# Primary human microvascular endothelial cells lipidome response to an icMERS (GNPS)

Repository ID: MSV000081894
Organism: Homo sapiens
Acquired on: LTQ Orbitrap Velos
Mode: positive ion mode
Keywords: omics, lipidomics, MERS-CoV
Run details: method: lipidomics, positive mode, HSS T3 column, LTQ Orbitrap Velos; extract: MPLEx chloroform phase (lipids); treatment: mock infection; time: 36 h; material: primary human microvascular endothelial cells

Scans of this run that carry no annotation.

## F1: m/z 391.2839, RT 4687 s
idx	Peak m/z	RA
1	113.091	260
2	149.011	1000
3	166.989	244
4	261.126	132
5	279.145	894

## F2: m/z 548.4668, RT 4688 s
idx	Peak m/z	RA
1	111.137	267
2	115.842	154
3	146.937	146
4	153.915	177
5	154.131	160
6	188.903	162
7	263.837	161
8	264.267	341
9	403.012	218
10	490.333	1000

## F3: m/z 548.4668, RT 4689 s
idx	Peak m/z	RA
1	179.024	66
2	211.093	65
3	257.014	64
4	265.169	63
5	278.992	71
6	296.218	100
7	305.306	112
8	306.318	156
9	310.316	86
10	313.273	120
11	348.361	81
12	361.172	75
13	407.377	92
14	410.660	64
15	419.252	111
16	423.409	69
17	430.241	79
18	461.310	149
19	478.756	67
20	488.505	86
21	489.434	260
22	490.452	521
23	491.462	138
24	492.912	70
25	502.145	118
26	503.121	68
27	505.137	95
28	506.367	89
29	510.165	84
30	512.477	126
31	513.351	86
32	519.711	66
33	530.519	1000
34	531.286	706
35	532.092	77
36	538.103	64

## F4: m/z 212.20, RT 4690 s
idx	Peak m/z	RA
1	58.061	453
2	74.095	17
3	108.096	32
4	108.995	42
5	118.107	64
6	120.087	18
7	127.146	107
8	150.078	56
9	152.190	1000
10	153.168	236
11	154.157	105
12	166.169	370
13	169.190	30
14	171.022	27
15	176.989	39
16	180.217	71
17	188.981	81
18	194.231	750
19	195.131	195

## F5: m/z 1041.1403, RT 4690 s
idx	Peak m/z	RA
1	95.085	75
2	97.101	73
3	109.101	77
4	123.118	68
5	147.161	43
6	153.058	46
7	171.088	46
8	174.044	47
9	254.103	48
10	285.848	46
11	312.171	50
12	416.947	58
13	531.221	43
14	537.324	45
15	653.208	42
16	838.973	51
17	976.339	51
18	1041.142	1000

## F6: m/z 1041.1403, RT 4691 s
idx	Peak m/z	RA
1	233.170	22
2	256.865	49
3	462.555	24
4	473.549	47
5	628.021	39
6	665.704	22
7	687.739	22
8	713.676	27
9	715.700	49
10	729.940	45
11	742.963	25
12	755.725	35
13	782.367	29
14	788.608	23
15	828.153	34
16	829.841	29
17	830.882	27
18	906.081	27
19	915.196	34
20	938.995	34
21	953.206	39
22	955.255	32
23	965.300	33
24	968.221	27
25	981.169	33
26	981.866	30
27	984.147	32
28	997.286	23
29	999.130	27
30	1005.052	86
31	1006.211	143
32	1010.158	38
33	1011.598	29
34	1023.210	407
35	1024.215	1000
36	1032.275	35

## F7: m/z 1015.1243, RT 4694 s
idx	Peak m/z	RA
1	211.253	106
2	291.326	88
3	340.666	97
4	377.422	94
5	399.004	53
6	451.496	69
7	546.552	88
8	560.870	93
9	580.902	62
10	603.518	99
11	605.767	84
12	614.674	131
13	659.722	475
14	687.735	312
15	705.740	130
16	715.621	109
17	716.223	52
18	717.836	83
19	748.697	77
20	762.722	160
21	777.811	92
22	830.502	65
23	840.122	107
24	873.319	94
25	879.927	87
26	917.256	77
27	933.657	94
28	943.259	78
29	969.144	151
30	979.283	96
31	980.152	81
32	981.124	63
33	985.124	104
34	987.175	78
35	997.093	1000
36	998.079	983

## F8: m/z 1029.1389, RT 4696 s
idx	Peak m/z	RA
1	209.251	12
2	251.195	13
3	253.231	12
4	323.281	13
5	483.668	13
6	588.622	14
7	611.492	14
8	683.839	12
9	697.827	10
10	745.092	12
11	782.230	10
12	791.582	11
13	884.168	10
14	916.166	15
15	954.934	15
16	969.240	31
17	983.188	15
18	994.233	17
19	998.973	116
20	1001.307	20
21	1010.548	132
22	1012.026	1000
23	1012.770	20
24	1021.389	17

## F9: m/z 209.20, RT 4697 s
idx	Peak m/z	RA
1	140.172	14
2	149.020	1000
3	167.016	611
4	167.873	36
5	191.032	871

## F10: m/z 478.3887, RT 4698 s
idx	Peak m/z	RA
1	109.025	41
2	153.179	29
3	168.096	219
4	185.139	35
5	193.221	54
6	204.035	38
7	205.187	94
8	207.816	64
9	212.239	50
10	225.138	28
11	254.272	58
12	267.130	40
13	281.226	66
14	289.262	116
15	311.279	32
16	322.121	41
17	348.099	62
18	363.823	95
19	366.453	159
20	370.939	88
21	378.315	34
22	394.416	77
23	397.408	49
24	400.286	91
25	405.277	51
26	419.064	88
27	420.152	274
28	421.291	77
29	433.363	88
30	443.289	81
31	446.333	48
32	447.446	77
33	460.345	1000
34	461.437	710
35	462.443	100
36	470.214	120

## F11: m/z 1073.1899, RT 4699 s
idx	Peak m/z	RA
1	210.870	30
2	225.237	27
3	226.256	68
4	236.127	35
5	239.077	52
6	241.126	26
7	352.425	34
8	356.373	63
9	357.426	37
10	371.349	42
11	391.184	52
12	436.427	41
13	524.609	41
14	557.272	36
15	582.770	26
16	624.770	34
17	669.876	42
18	699.739	27
19	741.608	27
20	771.931	49
21	798.946	38
22	801.846	29
23	865.141	28
24	869.722	34
25	909.135	37
26	934.028	30
27	966.606	81
28	995.787	29
29	1003.224	59
30	1010.206	69
31	1017.009	32
32	1026.274	33
33	1043.158	85
34	1053.893	53
35	1055.017	348
36	1056.186	1000

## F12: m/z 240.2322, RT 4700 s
idx	Peak m/z	RA
1	58.037	24
2	89.007	66
3	101.021	70
4	103.009	48
5	105.038	44
6	150.151	75
7	152.099	427
8	153.014	45
9	165.200	42
10	168.189	278
11	169.138	416
12	178.193	40
13	182.084	920
14	194.113	1000
15	195.067	219
16	198.902	55
17	207.204	32
18	212.266	29
19	222.283	542
20	223.226	952
21	224.260	88

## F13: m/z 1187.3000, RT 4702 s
idx	Peak m/z	RA
1	475.514	54
2	538.564	34
3	539.599	36
4	555.694	23
5	597.693	62
6	652.690	25
7	682.774	35
8	689.865	73
9	753.540	32
10	763.777	60
11	765.989	38
12	879.823	32
13	950.000	33
14	951.046	105
15	976.204	39
16	991.145	34
17	1060.281	21
18	1076.021	50
19	1084.622	52
20	1096.141	50
21	1106.393	27
22	1122.456	91
23	1127.061	90
24	1129.372	75
25	1131.307	94
26	1132.355	222
27	1142.309	58
28	1149.338	76
29	1151.657	73
30	1152.338	146
31	1166.757	32
32	1169.404	1000
33	1170.343	326
34	1171.132	114
35	1184.054	36
36	1185.114	47

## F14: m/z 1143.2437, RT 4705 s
idx	Peak m/z	RA
1	338.670	25
2	442.676	11
3	576.640	13
4	595.687	30
5	609.699	19
6	886.836	10
7	888.198	12
8	891.796	37
9	898.998	14
10	1060.184	15
11	1089.180	13
12	1090.475	33
13	1101.787	12
14	1108.496	26
15	1111.151	29
16	1125.696	283
17	1126.387	1000

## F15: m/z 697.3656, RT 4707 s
idx	Peak m/z	RA
1	167.132	47
2	228.010	62
3	241.183	56
4	244.153	118
5	303.805	47
6	305.298	356
7	311.263	426
8	312.302	135
9	322.756	198
10	340.078	565
11	409.250	65
12	421.393	85
13	426.449	61
14	466.209	53
15	471.340	57
16	501.351	47
17	550.719	148
18	552.776	83
19	567.013	110
20	580.754	461
21	585.593	133
22	586.360	52
23	603.421	127
24	621.623	47
25	626.218	134
26	638.598	67
27	639.656	247
28	640.855	80
29	661.037	132
30	662.301	96
31	663.537	71
32	670.958	63
33	678.112	64
34	678.846	806
35	679.832	1000
36	680.553	762

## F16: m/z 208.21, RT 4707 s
idx	Peak m/z	RA
1	100.112	8
2	182.190	6
3	206.191	7
4	208.206	1000

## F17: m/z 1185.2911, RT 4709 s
idx	Peak m/z	RA
1	452.553	26
2	486.115	44
3	526.514	26
4	553.559	26
5	563.682	54
6	616.781	31
7	644.767	32
8	648.727	26
9	650.472	26
10	681.435	56
11	723.774	49
12	771.742	59
13	779.692	40
14	816.701	27
15	836.466	39
16	849.628	49
17	938.233	68
18	990.001	56
19	1043.950	40
20	1054.400	27
21	1079.101	34
22	1094.420	33
23	1102.234	60
24	1109.433	94
25	1123.085	30
26	1125.259	52
27	1127.414	30
28	1128.914	41
29	1132.321	83
30	1137.453	104
31	1139.379	45
32	1150.340	234
33	1166.417	39
34	1167.621	492
35	1168.408	1000
36	1170.268	26

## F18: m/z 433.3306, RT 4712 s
idx	Peak m/z	RA
1	99.127	221
2	127.098	857
3	141.157	974
4	149.130	278
5	253.185	12
6	272.740	18
7	275.128	1000
8	276.278	15
9	286.934	14
10	288.211	71
11	289.172	711
12	293.171	306
13	307.247	328
14	312.261	12
15	321.998	11
16	323.001	17
17	335.406	11
18	363.175	13
19	364.090	12
20	372.388	10
21	373.232	37
22	375.220	28
23	377.063	15
24	404.445	12
25	415.383	88
26	416.396	95
27	417.091	10
28	424.871	34

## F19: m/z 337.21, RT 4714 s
idx	Peak m/z	RA
1	136.128	151
2	137.180	181
3	154.167	94
4	181.119	110
5	217.250	42
6	239.303	697
7	244.289	51
8	267.327	170
9	275.286	51
10	278.143	169
11	299.288	108
12	299.965	165
13	301.168	207
14	309.255	155
15	310.163	38
16	319.280	1000
17	320.390	441

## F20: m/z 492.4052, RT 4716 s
idx	Peak m/z	RA
1	121.986	113
2	123.107	43
3	137.044	40
4	175.156	123
5	213.271	55
6	222.024	64
7	223.159	66
8	223.860	115
9	259.027	39
10	287.940	37
11	307.318	129
12	324.247	37
13	352.173	48
14	362.194	115
15	380.393	57
16	395.461	84
17	402.354	44
18	405.369	107
19	407.496	68
20	408.363	48
21	418.498	42
22	419.240	47
23	420.460	45
24	432.366	117
25	433.406	54
26	434.505	232
27	435.454	100
28	437.126	58
29	439.870	162
30	447.413	229
31	448.138	39
32	457.289	40
33	474.452	1000
34	475.435	340
35	476.454	91
36	483.470	134

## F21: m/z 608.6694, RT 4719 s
idx	Peak m/z	RA
1	296.350	224
2	590.757	1000
3	591.769	513

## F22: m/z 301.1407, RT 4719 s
idx	Peak m/z	RA
1	121.030	6
2	203.949	5
3	240.232	47
4	241.001	8
5	245.081	13
6	282.316	25
7	301.141	1000

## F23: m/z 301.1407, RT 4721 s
idx	Peak m/z	RA
1	112.146	17
2	135.120	32
3	165.017	21
4	173.131	37
5	179.062	27
6	187.110	78
7	195.148	76
8	199.256	25
9	203.190	16
10	206.946	68
11	209.176	46
12	226.842	85
13	230.149	19
14	240.263	1000
15	242.155	45
16	245.202	28
17	255.184	90
18	258.057	33
19	259.193	40
20	273.206	69
21	284.316	64

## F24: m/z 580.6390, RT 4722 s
idx	Peak m/z	RA
1	268.327	99
2	296.330	206
3	297.333	54
4	300.370	93
5	562.647	1000
6	563.643	585
7	564.423	29

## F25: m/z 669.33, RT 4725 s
idx	Peak m/z	RA
1	200.096	18
2	250.115	19
3	255.251	23
4	270.095	17
5	284.279	39
6	295.314	612
7	308.073	19
8	311.375	86
9	312.239	27
10	327.229	31
11	340.024	320
12	368.334	16
13	374.074	21
14	425.519	34
15	436.001	22
16	459.743	24
17	492.177	22
18	499.926	21
19	522.464	17
20	535.665	28
21	551.298	19
22	552.664	203
23	576.442	35
24	582.594	18
25	596.422	19
26	606.667	52
27	610.776	28
28	611.443	37
29	631.545	30
30	633.688	29
31	634.877	26
32	648.928	32
33	650.945	213
34	652.209	1000
35	653.270	16
36	660.563	31

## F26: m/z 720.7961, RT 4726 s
idx	Peak m/z	RA
1	184.131	80
2	300.293	100
3	323.767	15
4	325.396	16
5	338.381	440
6	339.324	79
7	366.424	15
8	533.443	14
9	566.665	1000
10	567.721	17
11	576.740	28
12	577.525	12
13	579.610	36
14	580.787	17
15	594.722	812
16	595.557	54
17	604.759	43
18	605.710	18
19	612.878	10
20	632.789	404
21	633.880	175
22	634.748	14
23	650.852	73
24	651.736	23
25	660.642	19
26	665.132	11
27	676.865	11
28	678.510	14
29	702.738	52
30	703.621	56
31	704.516	19

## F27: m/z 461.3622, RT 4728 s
idx	Peak m/z	RA
1	83.102	66
2	97.079	49
3	99.122	438
4	141.157	858
5	149.006	162
6	155.156	671
7	167.151	35
8	289.134	1000
9	303.181	902
10	306.379	13
11	307.216	456
12	321.196	341
13	387.375	10
14	401.225	20
15	403.294	23
16	443.285	43
17	444.303	30
18	452.658	16

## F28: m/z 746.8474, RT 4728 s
idx	Peak m/z	RA
1	746.460	6
2	746.575	6
3	746.848	1000
4	747.175	5

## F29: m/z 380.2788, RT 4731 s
idx	Peak m/z	RA
1	130.974	61
2	155.175	122
3	191.093	135
4	193.941	76
5	195.021	82
6	222.101	115
7	249.142	50
8	261.082	120
9	265.166	127
10	275.286	195
11	294.322	173
12	302.318	91
13	308.351	173
14	320.185	514
15	321.178	110
16	322.132	140
17	322.793	46
18	324.343	143
19	338.294	199
20	339.165	117
21	345.299	62
22	347.773	43
23	362.404	1000
24	363.284	494
25	364.297	38

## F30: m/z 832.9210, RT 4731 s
idx	Peak m/z	RA
1	97.904	12
2	125.000	68
3	151.082	11
4	184.074	1000
5	233.073	16
6	270.255	12
7	282.317	41
8	282.775	13
9	296.330	25
10	300.326	532
11	328.359	29
12	335.962	14
13	338.379	284
14	354.153	14
15	356.387	17
16	380.427	15
17	427.410	13
18	508.048	10
19	650.418	17
20	673.241	13
21	673.614	15
22	740.449	12
23	744.843	21
24	832.918	93

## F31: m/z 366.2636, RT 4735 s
idx	Peak m/z	RA
1	157.111	32
2	163.154	64
3	197.205	99
4	206.050	50
5	210.225	45
6	226.986	30
7	240.259	22
8	252.207	38
9	257.325	26
10	261.300	11
11	284.177	35
12	290.934	28
13	298.322	37
14	306.212	41
15	308.776	1000
16	309.730	48
17	310.959	110
18	320.268	96
19	323.920	94
20	328.270	25
21	332.166	66
22	338.236	72
23	340.037	155
24	348.733	287
25	349.428	647
26	350.374	24

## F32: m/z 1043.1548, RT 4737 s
idx	Peak m/z	RA
1	211.160	21
2	356.680	24
3	476.697	24
4	503.547	35
5	589.984	23
6	604.862	59
7	605.535	34
8	606.798	51
9	642.720	50
10	687.769	173
11	715.735	26
12	731.953	18
13	760.785	17
14	774.033	29
15	785.945	19
16	787.675	64
17	790.607	26
18	871.222	50
19	879.814	44
20	912.552	42
21	924.171	34
22	934.128	18
23	941.449	44
24	942.162	42
25	955.400	134
26	963.214	31
27	983.394	34
28	986.846	25
29	995.587	26
30	997.274	56
31	1006.848	32
32	1008.194	182
33	1009.292	39
34	1025.280	639
35	1026.178	1000
36	1026.785	38

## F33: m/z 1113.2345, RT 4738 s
idx	Peak m/z	RA
1	211.056	28
2	225.108	67
3	239.810	30
4	352.361	61
5	371.057	32
6	508.266	127
7	538.838	28
8	562.755	29
9	612.920	45
10	618.690	38
11	676.604	29
12	705.035	62
13	770.179	55
14	801.952	57
15	844.785	143
16	859.804	41
17	860.960	130
18	861.793	45
19	875.343	46
20	895.454	33
21	964.211	32
22	995.279	42
23	1013.846	34
24	1020.268	79
25	1037.028	37
26	1041.394	68
27	1045.973	38
28	1053.115	74
29	1060.119	65
30	1071.297	44
31	1075.369	28
32	1078.205	67
33	1081.247	69
34	1093.738	30
35	1095.371	388
36	1096.325	1000

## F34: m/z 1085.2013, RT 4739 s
idx	Peak m/z	RA
1	251.309	51
2	265.247	40
3	280.173	45
4	282.287	35
5	300.323	40
6	327.023	25
7	355.439	44
8	370.239	34
9	520.675	43
10	703.026	29
11	770.874	72
12	773.928	34
13	792.872	50
14	804.586	53
15	833.032	127
16	848.417	63
17	851.789	34
18	861.545	27
19	889.235	51
20	901.075	38
21	911.225	29
22	930.177	41
23	931.214	34
24	964.138	30
25	987.900	31
26	1008.426	39
27	1012.877	48
28	1027.223	60
29	1027.881	33
30	1039.345	91
31	1043.445	24
32	1049.292	86
33	1050.208	112
34	1066.366	60
35	1067.393	408
36	1068.234	1000

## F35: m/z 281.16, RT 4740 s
idx	Peak m/z	RA
1	95.085	118
2	149.023	577
3	150.027	1000
4	151.028	886
5	185.811	106
6	202.970	90
7	241.987	142
8	253.810	109
9	267.984	113
10	281.159	107

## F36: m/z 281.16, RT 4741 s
idx	Peak m/z	RA
1	149.128	125
2	150.089	113
3	151.105	148
4	169.037	25
5	180.190	15
6	205.034	264
7	206.131	404
8	207.107	1000
9	210.182	10
10	239.202	14
11	245.266	36
12	246.253	13
13	253.161	21

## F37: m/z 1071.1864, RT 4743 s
idx	Peak m/z	RA
1	211.255	41
2	251.178	22
3	267.025	35
4	310.247	15
5	313.354	16
6	356.416	28
7	455.516	14
8	460.043	14
9	492.690	14
10	557.810	20
11	711.936	22
12	715.967	14
13	788.517	22
14	800.023	14
15	810.303	15
16	818.847	18
17	819.775	19
18	852.167	25
19	858.757	14
20	866.193	14
21	914.113	17
22	939.103	18
23	953.440	13
24	973.209	27
25	978.249	62
26	986.633	38
27	1015.962	29
28	1033.290	17
29	1034.608	13
30	1036.432	18
31	1039.198	15
32	1040.853	16
33	1051.028	19
34	1052.433	26
35	1053.392	532
36	1054.294	1000

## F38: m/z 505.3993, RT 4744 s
idx	Peak m/z	RA
1	131.134	154
2	137.009	90
3	151.139	212
4	193.208	80
5	217.204	110
6	267.073	156
7	277.006	286
8	281.264	79
9	283.338	413
10	318.185	81
11	322.319	88
12	331.218	82
13	337.004	279
14	344.949	198
15	349.082	85
16	352.309	74
17	362.411	112
18	364.312	79
19	378.165	140
20	387.387	117
21	413.286	81
22	417.370	188
23	428.190	110
24	447.371	677
25	448.262	96
26	451.497	83
27	458.652	327
28	459.482	175
29	462.341	97
30	475.500	75
31	478.331	75
32	487.311	1000
33	488.371	411
34	489.248	94
35	496.929	282
36	497.586	140

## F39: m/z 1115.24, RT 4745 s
idx	Peak m/z	RA
1	226.243	61
2	289.244	117
3	309.223	68
4	357.176	99
5	370.452	113
6	372.372	53
7	421.370	86
8	450.269	95
9	588.772	87
10	589.718	56
11	606.509	113
12	629.925	93
13	702.400	84
14	806.807	52
15	858.853	84
16	863.553	199
17	881.569	93
18	906.248	112
19	943.211	52
20	949.973	126
21	972.059	57
22	1001.475	99
23	1004.230	139
24	1006.978	59
25	1027.286	117
26	1050.208	53
27	1052.331	86
28	1061.297	70
29	1068.814	108
30	1078.283	62
31	1079.556	289
32	1080.323	97
33	1095.998	127
34	1097.002	158
35	1097.763	394
36	1098.394	1000

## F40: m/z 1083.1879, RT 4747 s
idx	Peak m/z	RA
1	363.432	48
2	533.606	33
3	616.597	32
4	655.788	83
5	705.042	47
6	728.951	39
7	759.865	36
8	773.570	33
9	798.839	29
10	831.707	38
11	852.036	34
12	858.470	29
13	867.895	80
14	869.979	52
15	913.660	60
16	915.301	37
17	923.886	29
18	928.201	89
19	950.122	74
20	954.221	79
21	955.049	71
22	993.707	29
23	998.988	34
24	1022.831	60
25	1024.045	97
26	1025.605	74
27	1027.188	59
28	1039.260	48
29	1047.238	143
30	1048.361	280
31	1049.214	57
32	1053.299	44
33	1054.288	57
34	1065.313	651
35	1066.323	1000
36	1067.300	37
